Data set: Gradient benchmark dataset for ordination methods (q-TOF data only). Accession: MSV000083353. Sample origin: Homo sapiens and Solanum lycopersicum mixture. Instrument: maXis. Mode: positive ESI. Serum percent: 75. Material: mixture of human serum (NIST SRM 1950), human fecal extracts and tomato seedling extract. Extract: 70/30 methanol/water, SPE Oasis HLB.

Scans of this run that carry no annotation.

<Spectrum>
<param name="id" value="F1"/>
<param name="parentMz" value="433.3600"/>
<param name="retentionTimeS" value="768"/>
<Mz>205.1197 191.1057 177.0925 166.0872 152.0781 151.0743 150.0728 120.0802 109.1028 105.0718 103.0293</Mz>
<ab>6 16 6 5 14 100 5 21 3 6 3</ab>
</Spectrum>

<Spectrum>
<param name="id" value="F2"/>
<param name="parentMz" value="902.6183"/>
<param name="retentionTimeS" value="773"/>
<Mz>515.2961 494.3139 493.3151 492.3107 492.2299 437.1850 386.2377 358.2750 357.2865 355.2686 344.1784 340.2820 339.2692 221.1535 216.1877 215.1772 203.1714 175.1479</Mz>
<ab>4 6 26 100 4 4 5 4 14 5 4 9 13 4 3 5 4 6</ab>
</Spectrum>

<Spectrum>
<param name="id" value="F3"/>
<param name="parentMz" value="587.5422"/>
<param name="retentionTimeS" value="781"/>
<Mz>587.5500 585.3852 558.0194 487.4076 293.2098 293.1689 253.1046 228.1004 227.0725 181.0862 145.1000 125.0200 117.9581</Mz>
<ab>100 9 24 5 4 4 6 5 4 8 5 5 4</ab>
</Spectrum>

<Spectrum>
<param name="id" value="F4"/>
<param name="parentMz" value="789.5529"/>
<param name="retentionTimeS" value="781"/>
<Mz>789.5641 787.5826 787.5366 786.5930 488.2711 403.2788 397.2693 329.1523 295.1540 235.0950 191.0763 185.0774 184.0732</Mz>
<ab>32 4 2 2 2 2 2 2 3 2 2 12 100</ab>
</Spectrum>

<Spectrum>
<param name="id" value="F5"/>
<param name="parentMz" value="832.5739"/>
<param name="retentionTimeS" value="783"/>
<Mz>673.5150 672.4996 655.5012 654.4702 440.3429 437.1875 435.2803 422.3250 404.3125 360.2291 314.2813 313.2730 280.2618 262.2494 235.1299 184.0738 150.1347 142.9377</Mz>
<ab>7 28 6 7 4 5 6 22 10 18 16 100 38 30 5 10 5 4</ab>
</Spectrum>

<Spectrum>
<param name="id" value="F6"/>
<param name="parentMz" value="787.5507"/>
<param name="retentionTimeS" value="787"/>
<Mz>787.5481 770.5388 437.3761 395.2513 362.3068 236.2413 197.0843 185.0756 184.0735 148.0009 143.0865 86.0977</Mz>
<ab>19 1 1 2 2 1 1 6 100 1 1 1</ab>
</Spectrum>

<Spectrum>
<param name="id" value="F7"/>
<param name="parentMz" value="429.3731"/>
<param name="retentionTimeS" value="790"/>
<Mz>227.0615 205.1215 181.0793 166.0932 165.0915 159.1186 159.0811 140.0796 137.0942 120.0899 109.0889</Mz>
<ab>3 13 3 10 100 3 3 3 8 3 3</ab>
</Spectrum>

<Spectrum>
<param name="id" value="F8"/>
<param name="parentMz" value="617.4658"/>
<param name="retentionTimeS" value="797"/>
<Mz>617.4734 615.4585 558.0157 540.0098 478.0051 476.0015 457.9780 415.9798 413.9678 411.9871 393.9669 339.2506 337.2354 331.9575 290.9257 237.1126 197.0732 175.1096</Mz>
<ab>80 12 25 100 33 17 15 19 9 14 14 20 31 12 10 12 12 13</ab>
</Spectrum>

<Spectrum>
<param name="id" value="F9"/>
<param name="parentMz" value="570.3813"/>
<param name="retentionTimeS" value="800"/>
<Mz>570.3770 568.5737 515.3206 514.3271 503.3433 502.3167 312.3294 302.0629 284.2575 284.0497 251.1202 250.1122 196.0641 194.0488 189.1667 183.0512 182.0494 137.0549</Mz>
<ab>18 6 6 30 8 25 6 10 6 9 8 42 42 16 7 8 100 5</ab>
</Spectrum>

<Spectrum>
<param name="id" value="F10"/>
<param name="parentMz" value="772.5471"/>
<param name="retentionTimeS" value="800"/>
<Mz>772.5383 770.1211 460.2899 364.3153 363.3118 362.3044 360.2965 344.2972 314.2835 313.2790 311.2575 310.0900 201.1601 194.9990 185.0573 184.0721 142.0847</Mz>
<ab>8 3 5 10 28 100 3 3 4 18 6 3 3 4 3 13 10</ab>
</Spectrum>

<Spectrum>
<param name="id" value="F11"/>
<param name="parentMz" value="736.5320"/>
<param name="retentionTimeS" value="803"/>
<Mz>736.5371 717.5084 647.2893 610.4520 593.4462 592.4263 566.5509 482.3052 343.2867 342.2766 320.2644 216.9688 184.0713 105.0703</Mz>
<ab>100 8 4 8 4 10 4 5 3 7 4 3 8 3</ab>
</Spectrum>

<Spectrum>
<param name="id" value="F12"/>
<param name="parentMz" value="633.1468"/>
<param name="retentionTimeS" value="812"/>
<Mz>633.1497 361.0257 359.0287 357.0682 356.0758 355.0737 301.0588 300.0679 299.0633 285.0078 283.0456 281.0428 227.0430 225.0505 223.0626 209.0271 195.0927 155.9818</Mz>
<ab>100 5 7 13 6 6 7 3 8 4 3 3 3 5 8 3 3 3</ab>
</Spectrum>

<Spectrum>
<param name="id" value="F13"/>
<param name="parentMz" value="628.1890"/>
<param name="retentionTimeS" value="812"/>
<Mz>371.1029 361.0284 360.0311 359.0289 357.0647 356.0710 355.0699 300.0623 299.0601 287.0062 286.0052 285.0098 281.0498 266.9981 225.0424 224.0615 223.0628 207.0304</Mz>
<ab>12 10 9 30 10 38 100 18 46 9 10 49 25 18 41 9 60 10</ab>
</Spectrum>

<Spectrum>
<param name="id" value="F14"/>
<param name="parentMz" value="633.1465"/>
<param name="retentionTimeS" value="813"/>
<Mz>633.1498 361.0259 358.0681 357.0687 356.0704 355.0723 301.0602 300.0624 299.0630 288.0108 287.0088 285.0086 283.0415 227.0426 226.0449 225.0511 224.0618 223.0623</Mz>
<ab>100 2 4 8 4 4 5 4 6 1 3 4 1 3 2 5 3 5</ab>
</Spectrum>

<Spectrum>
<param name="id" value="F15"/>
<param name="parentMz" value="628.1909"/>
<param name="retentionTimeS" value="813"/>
<Mz>429.0890 371.1026 360.0299 359.0293 357.0668 356.0708 355.0693 341.0172 300.0625 299.0615 286.0109 285.0093 281.0508 266.9993 225.0430 224.0635 223.0643 167.0565</Mz>
<ab>9 14 11 24 16 33 100 11 15 50 10 53 14 12 31 11 57 7</ab>
</Spectrum>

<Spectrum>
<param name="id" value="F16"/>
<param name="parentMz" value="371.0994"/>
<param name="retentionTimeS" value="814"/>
<Mz>300.0541 299.0634 288.0037 287.0087 286.0126 285.9767 285.0100 283.0289 282.0467 281.0509 270.9793 268.9785 268.0006 266.9985 225.0434 169.0317 167.0548 149.0433</Mz>
<ab>12 57 7 14 20 4 100 20 6 11 6 35 16 56 11 5 7 6</ab>
</Spectrum>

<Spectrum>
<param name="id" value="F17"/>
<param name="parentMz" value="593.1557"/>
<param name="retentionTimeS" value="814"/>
<Mz>418.9937 400.9835 357.0684 356.0718 355.0699 344.9747 300.0601 299.0622 287.0058 286.0074 285.0085 281.0504 267.0013 239.0941 221.0872 167.0559 149.0447 142.9379</Mz>
<ab>27 13 14 27 93 17 17 62 20 27 100 27 30 57 23 32 19 23</ab>
</Spectrum>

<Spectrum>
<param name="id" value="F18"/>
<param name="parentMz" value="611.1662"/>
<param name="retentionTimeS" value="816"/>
<Mz>373.0862 371.0983 361.0269 359.0294 357.0713 356.0676 355.0689 341.0199 299.0635 287.0067 286.0103 285.0107 281.0524 266.9992 225.0443 223.0634 167.0561 149.0420</Mz>
<ab>10 14 9 27 19 44 100 13 25 9 16 84 11 19 37 50 11 11</ab>
</Spectrum>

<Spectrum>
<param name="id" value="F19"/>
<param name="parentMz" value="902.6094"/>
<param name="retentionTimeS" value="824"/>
<Mz>884.6060 867.5961 849.5977 510.3271 494.3196 493.3119 493.2460 492.3097 492.2270 367.2138 357.2797 339.2660 322.2485 321.2558 236.0934 229.1565 215.1789 184.0746</Mz>
<ab>5 3 3 4 6 27 3 100 3 3 9 21 3 6 4 3 4 3</ab>
</Spectrum>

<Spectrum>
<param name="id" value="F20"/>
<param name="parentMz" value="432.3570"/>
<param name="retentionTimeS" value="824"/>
<Mz>375.1810 231.1336 217.1201 203.1073 201.1248 193.1091 193.0883 192.1112 191.1051 191.0742 189.0905 165.0857 164.0825 163.1062 152.0827 151.0748 121.0655</Mz>
<ab>4 3 5 9 4 5 5 12 100 7 16 6 34 6 15 28 5</ab>
</Spectrum>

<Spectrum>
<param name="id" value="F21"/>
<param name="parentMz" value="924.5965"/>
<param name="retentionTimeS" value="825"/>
<Mz>924.5936 922.0254 921.4637 639.4445 533.3027 239.0987 229.0855 184.0748</Mz>
<ab>100 18 4 4 3 4 4 4</ab>
</Spectrum>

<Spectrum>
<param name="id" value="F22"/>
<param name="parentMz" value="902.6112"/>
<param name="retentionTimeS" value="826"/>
<Mz>902.6187 884.5987 866.5832 849.5917 848.5820 510.3188 494.3140 493.3123 492.3101 490.2914 382.2021 358.2791 357.2783 340.2691 339.2659 321.2564 236.0902 215.1813</Mz>
<ab>2 2 2 2 4 4 5 29 100 2 3 2 10 5 14 5 3 2</ab>
</Spectrum>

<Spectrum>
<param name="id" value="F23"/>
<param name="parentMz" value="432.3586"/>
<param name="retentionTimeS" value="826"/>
<Mz>295.3047 205.1232 203.1084 192.1101 191.1071 189.0898 177.0916 173.0963 165.0877 164.0829 163.1126 152.0833 151.0740 147.0805 138.0711 136.0828 135.0818 121.0639</Mz>
<ab>2 5 3 12 100 16 3 5 6 26 3 7 19 2 3 2 2 2</ab>
</Spectrum>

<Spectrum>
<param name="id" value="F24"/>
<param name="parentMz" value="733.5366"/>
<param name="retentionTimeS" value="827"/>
<Mz>733.5448 731.4870 730.4384 410.2794 353.1980 339.2344 250.1449 184.0700 145.0602</Mz>
<ab>100 6 4 5 4 5 4 11 4</ab>
</Spectrum>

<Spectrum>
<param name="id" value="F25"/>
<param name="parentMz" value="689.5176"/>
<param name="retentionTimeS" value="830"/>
<Mz>689.5165 687.5173 687.4268 686.4405 575.4985 391.1853 325.1798 253.1036 250.2218 227.1730 195.0118 184.0738 123.0301</Mz>
<ab>100 4 6 11 6 5 3 3 3 5 5 4 4</ab>
</Spectrum>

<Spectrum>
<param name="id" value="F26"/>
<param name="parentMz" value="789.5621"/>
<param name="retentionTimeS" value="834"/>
<Mz>789.5639 787.6053 491.3625 437.1817 415.2946 397.2725 363.3176 358.2659 349.1680 223.0638 209.0809 185.0769 184.0729</Mz>
<ab>100 1 2 1 5 4 2 2 1 2 1 6 93</ab>
</Spectrum>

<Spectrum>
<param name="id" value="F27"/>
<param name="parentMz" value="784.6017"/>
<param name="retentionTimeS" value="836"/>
<Mz>486.2565 375.2927 367.1801 365.0950 359.2749 358.2820 357.2798 339.2667 253.1232 248.1720 229.1934 223.0617 198.9725 195.0935 190.1419 185.0722 184.0725 86.0917</Mz>
<ab>2 3 2 2 3 18 53 5 2 2 2 2 2 2 2 5 100 2</ab>
</Spectrum>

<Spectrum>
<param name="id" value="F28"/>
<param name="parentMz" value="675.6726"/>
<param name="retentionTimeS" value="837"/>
<Mz>339.3436 338.3399 322.3143 321.3159 304.3103 303.3024 296.2978 254.2498 251.2375 185.0764 184.1700 184.0730 156.1415 149.1315 142.1202 135.1159 114.0883 111.1142</Mz>
<ab>9 37 6 22 3 12 3 3 3 4 4 100 3 3 4 9 3 3</ab>
</Spectrum>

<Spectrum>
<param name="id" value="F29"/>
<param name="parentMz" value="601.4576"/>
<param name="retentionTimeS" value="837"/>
<Mz>601.4639 599.3845 423.3600 357.2769 349.2927 315.1957 295.1591 285.1897 281.1872 267.1045 215.1949 179.0676 177.0975 163.1456 163.0386 133.0881</Mz>
<ab>100 4 4 5 4 3 5 4 4 3 4 5 5 4 4 5</ab>
</Spectrum>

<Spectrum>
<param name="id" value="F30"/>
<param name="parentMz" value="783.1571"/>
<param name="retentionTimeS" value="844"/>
<Mz>539.9313 464.2860 462.2707 407.2081 357.2769 356.0623 355.0705 333.1577 251.1277 237.0983 185.0773 184.0744 177.1247 149.1336 147.9966 125.0015</Mz>
<ab>2 2 3 3 4 2 4 3 3 4 3 100 2 3 3 4</ab>
</Spectrum>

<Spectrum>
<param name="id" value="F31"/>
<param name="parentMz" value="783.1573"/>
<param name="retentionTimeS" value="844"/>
<Mz>783.1655 527.3965 502.2561 464.2831 379.2159 373.1170 361.0320 358.0650 357.2741 357.0669 355.0717 301.0651 238.1191 185.0768 184.0730 175.1346 126.0229 123.0778</Mz>
<ab>47 2 3 3 3 3 3 3 2 8 4 3 3 6 100 2 4 2</ab>
</Spectrum>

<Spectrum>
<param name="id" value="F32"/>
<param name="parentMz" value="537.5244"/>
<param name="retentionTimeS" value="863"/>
<Mz>359.7902 337.1567 311.2806 300.3107 299.3077 291.9418 284.2924 283.2821 282.2789 282.2311 281.2943 256.2679 235.0869 221.1549 165.0921 123.0399</Mz>
<ab>2 3 4 5 11 3 10 13 100 4 11 14 2 2 2 4</ab>
</Spectrum>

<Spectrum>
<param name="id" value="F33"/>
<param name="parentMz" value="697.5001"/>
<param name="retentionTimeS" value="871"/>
<Mz>697.5032 560.5441 522.5323 520.5070 514.4556 502.4951 468.2565 402.2776 401.2691 318.2711 313.2825 282.2744 265.2749 264.2679 256.2606 252.2665 209.0810 135.0787</Mz>
<ab>28 7 6 12 6 7 7 9 32 6 6 11 7 100 6 12 7 6</ab>
</Spectrum>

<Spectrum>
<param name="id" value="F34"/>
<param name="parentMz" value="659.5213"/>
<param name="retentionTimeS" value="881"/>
<Mz>659.5184 657.5152 657.4813 602.4423 551.3313 495.2657 439.2080 379.2756 378.2679 377.2648 311.1959 311.1600 296.2628 295.2614 256.1508 219.2087 125.0206 113.0543</Mz>
<ab>63 6 3 3 5 13 5 3 33 100 3 3 3 3 3 3 11 3</ab>
</Spectrum>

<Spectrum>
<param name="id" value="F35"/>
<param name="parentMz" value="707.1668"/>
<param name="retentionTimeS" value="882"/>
<Mz>707.1690 663.4443 607.3962 551.3415 495.2703 371.1061 360.0326 358.0589 357.0723 355.0639 300.0625 299.0593 287.0074 286.0087 285.0119 283.0462 225.0454 223.0641</Mz>
<ab>100 5 6 6 8 4 3 4 6 9 4 5 4 6 3 4 4 6</ab>
</Spectrum>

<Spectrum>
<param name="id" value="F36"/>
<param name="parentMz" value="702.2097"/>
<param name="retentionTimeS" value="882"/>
<Mz>429.0874 371.0992 360.0240 359.0270 357.0648 356.0694 355.0697 300.0638 299.0616 297.0818 287.0067 286.0100 285.0093 281.0545 267.0016 226.0465 225.0438 223.0630</Mz>
<ab>26 18 17 39 20 30 100 12 65 11 12 18 40 18 19 10 22 50</ab>
</Spectrum>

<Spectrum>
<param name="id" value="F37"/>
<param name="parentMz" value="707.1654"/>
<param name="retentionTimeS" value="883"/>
<Mz>707.1691 431.0809 373.0956 361.0279 360.0295 359.0292 358.0695 357.0673 356.0701 355.0689 301.0552 300.0616 299.0613 287.0062 285.0079 225.0514 224.0666 223.0625</Mz>
<ab>100 3 2 5 3 3 4 9 6 9 3 4 5 3 4 3 2 4</ab>
</Spectrum>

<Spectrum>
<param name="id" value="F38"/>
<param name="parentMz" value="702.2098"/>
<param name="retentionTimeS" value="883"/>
<Mz>429.0891 371.1003 360.0293 359.0284 357.0677 356.0705 355.0695 341.0161 300.0623 299.0616 286.0087 285.0095 281.0507 267.0001 225.0436 223.0638 167.0543 149.0440</Mz>
<ab>20 18 15 47 17 29 100 17 13 53 10 38 16 13 24 45 8 9</ab>
</Spectrum>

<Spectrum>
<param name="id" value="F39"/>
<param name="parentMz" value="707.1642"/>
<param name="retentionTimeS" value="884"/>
<Mz>707.1688 431.0880 361.0277 360.0301 359.0270 358.0687 357.0696 356.0699 355.0696 343.0130 301.0611 300.0638 299.0620 287.0080 285.0075 225.0586 224.0644 223.0636</Mz>
<ab>100 2 4 3 3 3 9 6 7 2 5 3 4 2 3 3 2 4</ab>
</Spectrum>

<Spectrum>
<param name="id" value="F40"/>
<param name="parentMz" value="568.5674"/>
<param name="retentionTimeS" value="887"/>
<Mz>568.5615 313.3225 313.2686 312.3227 311.2935 310.3123 303.3091 302.2948 285.2990 284.2938 283.2628 282.2779 255.1224 221.1176 179.1071 103.0931</Mz>
<ab>81 9 5 52 100 14 6 8 22 87 38 12 5 5 5 5</ab>
</Spectrum>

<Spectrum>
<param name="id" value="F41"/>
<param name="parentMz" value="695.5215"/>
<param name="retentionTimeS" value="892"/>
<Mz>695.5189 693.4391 571.4570 515.4561 495.2556 416.2391 401.2691 323.2599 317.2105 289.1396 251.1687 208.1350 184.0726 123.0418 95.0853</Mz>
<ab>100 6 5 4 4 7 11 6 8 4 4 4 4 9 4</ab>
</Spectrum>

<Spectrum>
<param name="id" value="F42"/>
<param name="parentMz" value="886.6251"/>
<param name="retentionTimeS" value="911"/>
<Mz>869.6199 851.5982 850.6124 715.5273 496.3288 495.3262 494.3271 494.2471 493.3064 358.2815 357.2809 342.2857 341.2862 302.1454 283.1064 149.1325</Mz>
<ab>8 6 6 5 10 51 100 5 5 9 20 5 10 6 5 7</ab>
</Spectrum>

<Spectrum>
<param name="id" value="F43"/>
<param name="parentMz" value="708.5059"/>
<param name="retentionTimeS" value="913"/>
<Mz>687.4729 665.4575 664.4534 663.4550 663.3417 609.3934 608.3976 607.3907 553.3413 552.3283 551.3265 497.2754 496.2683 495.2663 495.1790 440.2069 439.2032 383.1435</Mz>
<ab>3 6 28 53 3 7 35 87 11 38 100 8 34 92 4 5 26 4</ab>
</Spectrum>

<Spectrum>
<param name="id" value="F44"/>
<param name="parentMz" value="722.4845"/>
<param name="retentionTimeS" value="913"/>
<Mz>686.4394 685.4342 685.2842 665.4566 664.4596 663.4516 609.3967 608.3954 607.3929 553.3396 552.3317 551.3279 551.2703 496.2706 495.2677 440.2040 439.2003 383.1382</Mz>
<ab>2 100 2 1 7 13 2 15 27 3 10 37 1 9 36 3 6 1</ab>
</Spectrum>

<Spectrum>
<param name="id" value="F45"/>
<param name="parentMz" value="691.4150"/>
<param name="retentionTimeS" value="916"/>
<Mz>689.4526 688.4403 687.4337 647.4218 525.2313 354.1793 241.1623 223.0493 201.1789 109.0978</Mz>
<ab>21 100 18 7 6 5 6 5 5 5</ab>
</Spectrum>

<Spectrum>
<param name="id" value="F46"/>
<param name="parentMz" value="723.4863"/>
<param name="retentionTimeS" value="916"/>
<Mz>686.4382 685.4354 664.4559 663.4537 609.3983 608.3962 607.3907 553.3364 552.3313 551.3275 496.2684 495.2657 440.2085 439.2029</Mz>
<ab>21 100 4 9 1 7 17 1 9 24 8 24 2 5</ab>
</Spectrum>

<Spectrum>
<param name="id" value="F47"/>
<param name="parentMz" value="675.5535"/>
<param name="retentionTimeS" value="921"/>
<Mz>435.2815 358.2827 357.2777 339.2671 321.2606 311.2729 283.2595 275.1983 261.1827 247.1689 221.1549 203.1770 195.1360 193.1220 163.1463 161.1311 149.1332 147.1194</Mz>
<ab>5 26 100 15 7 8 7 6 9 12 6 5 7 7 6 6 7 5</ab>
</Spectrum>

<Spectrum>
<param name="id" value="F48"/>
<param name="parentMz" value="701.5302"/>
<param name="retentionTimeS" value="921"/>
<Mz>701.5361 699.5580 698.5413 697.5235 671.3783 669.4865 663.4382 599.5097 495.2669 403.2756 402.2649 401.2665 323.2538 255.0407 185.0785 184.0725 97.0672</Mz>
<ab>94 11 17 4 6 6 5 5 7 4 25 100 15 4 5 22 5</ab>
</Spectrum>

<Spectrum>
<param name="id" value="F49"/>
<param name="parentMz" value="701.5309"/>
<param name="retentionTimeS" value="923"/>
<Mz>701.5341 699.5306 698.5500 641.5084 600.5038 599.5047 599.4681 551.3284 495.2707 439.2027 403.2673 402.2698 401.2673 324.2591 323.2542 299.2421 184.0747 125.0203</Mz>
<ab>69 4 4 3 2 2 2 2 3 1 4 20 100 2 5 2 5 4</ab>
</Spectrum>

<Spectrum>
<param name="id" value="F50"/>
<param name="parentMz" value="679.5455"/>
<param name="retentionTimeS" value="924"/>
<Mz>664.4592 663.4511 609.3974 608.3928 607.3912 552.3303 551.3278 496.2673 495.2646 440.2064 439.2041 358.2816 357.2805 319.2635 301.2519 219.2104 173.1326 113.0585</Mz>
<ab>12 29 5 26 54 29 89 38 100 7 23 13 7 11 30 7 5 15</ab>
</Spectrum>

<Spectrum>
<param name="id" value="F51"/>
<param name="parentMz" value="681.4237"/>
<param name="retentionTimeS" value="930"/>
<Mz>664.4490 663.4550 608.4015 607.3886 593.3504 591.3627 569.2988 553.3358 552.3280 551.3288 537.2712 513.2361 496.2679 495.2641 481.2150 440.2078 439.2022 363.1732</Mz>
<ab>8 19 18 49 6 6 15 9 32 75 6 16 29 100 13 6 23 6</ab>
</Spectrum>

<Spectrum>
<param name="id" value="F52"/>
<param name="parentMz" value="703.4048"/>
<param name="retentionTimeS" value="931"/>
<Mz>703.4067 701.5269 701.4184 700.5186 673.3933 672.3864 671.3856 645.3699 631.3181 498.2822 497.2726 495.2699 483.2322 402.2665 401.2641 321.2425 228.1549 184.0723</Mz>
<ab>92 10 12 23 13 43 100 22 11 7 13 7 9 19 23 9 14 19</ab>
</Spectrum>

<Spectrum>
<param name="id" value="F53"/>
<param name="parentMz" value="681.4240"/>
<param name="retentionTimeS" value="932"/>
<Mz>664.4546 663.4528 625.3631 608.3979 607.3894 591.3592 570.3046 569.3022 552.3348 551.3240 537.2802 535.3000 514.2437 513.2411 496.2676 495.2646 481.2109 439.1983</Mz>
<ab>11 29 16 21 56 13 15 35 29 84 19 11 13 46 33 100 26 32</ab>
</Spectrum>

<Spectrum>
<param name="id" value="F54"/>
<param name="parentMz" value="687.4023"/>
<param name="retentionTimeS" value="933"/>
<Mz>685.4349</Mz>
<ab>100</ab>
</Spectrum>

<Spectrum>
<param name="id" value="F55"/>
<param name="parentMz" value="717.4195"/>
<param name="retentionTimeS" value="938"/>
<Mz>717.4233 715.5469 704.4136 703.4083 702.4027 688.4325 687.3932 671.4049 670.4099 669.4010 655.3901 498.2800 497.2774 482.2613 481.2485 416.3040 403.2892 402.2852</Mz>
<ab>15 6 14 51 100 6 8 14 50 93 7 6 23 5 7 14 6 16</ab>
</Spectrum>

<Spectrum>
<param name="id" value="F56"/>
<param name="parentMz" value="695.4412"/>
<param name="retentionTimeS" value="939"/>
<Mz>649.4125 648.4175 647.4258 593.3707 592.3661 591.3565 565.3070 537.3053 536.3006 535.2991 510.2499 509.2414 480.2361 479.2312 453.1853 423.1696 203.1328 147.0783</Mz>
<ab>10 20 56 11 29 98 11 8 26 100 7 12 17 36 8 22 4 9</ab>
</Spectrum>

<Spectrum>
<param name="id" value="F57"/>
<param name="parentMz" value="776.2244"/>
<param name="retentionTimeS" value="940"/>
<Mz>702.4036 670.4045 429.0910 371.1027 360.0274 359.0259 357.0685 356.0704 355.0687 300.0653 299.0616 297.0812 285.0104 281.0523 225.0482 223.0653 181.0856 149.0473</Mz>
<ab>13 13 26 29 13 30 22 23 100 12 51 13 20 19 8 36 9 9</ab>
</Spectrum>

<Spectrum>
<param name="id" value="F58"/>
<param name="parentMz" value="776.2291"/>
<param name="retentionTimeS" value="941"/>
<Mz>429.0852 373.0868 372.1034 371.1018 359.0284 357.0667 356.0704 355.0707 341.0164 300.0616 299.0617 297.0820 285.0112 281.0501 225.0433 223.0632 167.0568 149.0451</Mz>
<ab>16 12 11 26 45 21 34 100 15 13 58 11 26 14 18 36 12 14</ab>
</Spectrum>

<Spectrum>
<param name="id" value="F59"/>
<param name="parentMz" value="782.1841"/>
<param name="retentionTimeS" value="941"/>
<Mz>782.1882 702.4058 431.0881 372.0816 360.0341 358.0721 357.0681 356.0717 355.0698 343.0034 301.0587 300.0616 299.0631 287.0123 285.0128 225.0660 225.0429 223.0626</Mz>
<ab>100 3 4 3 5 7 13 10 8 3 8 7 5 5 4 3 3 7</ab>
</Spectrum>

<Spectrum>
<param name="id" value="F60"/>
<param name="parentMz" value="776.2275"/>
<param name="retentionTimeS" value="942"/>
<Mz>430.0900 429.0884 372.1030 371.1013 361.0271 360.0284 359.0274 357.0691 356.0708 355.0697 341.0169 300.0631 299.0606 297.0833 285.0092 281.0521 225.0438 223.0632</Mz>
<ab>10 20 8 26 8 12 46 19 32 100 12 12 51 7 28 14 14 37</ab>
</Spectrum>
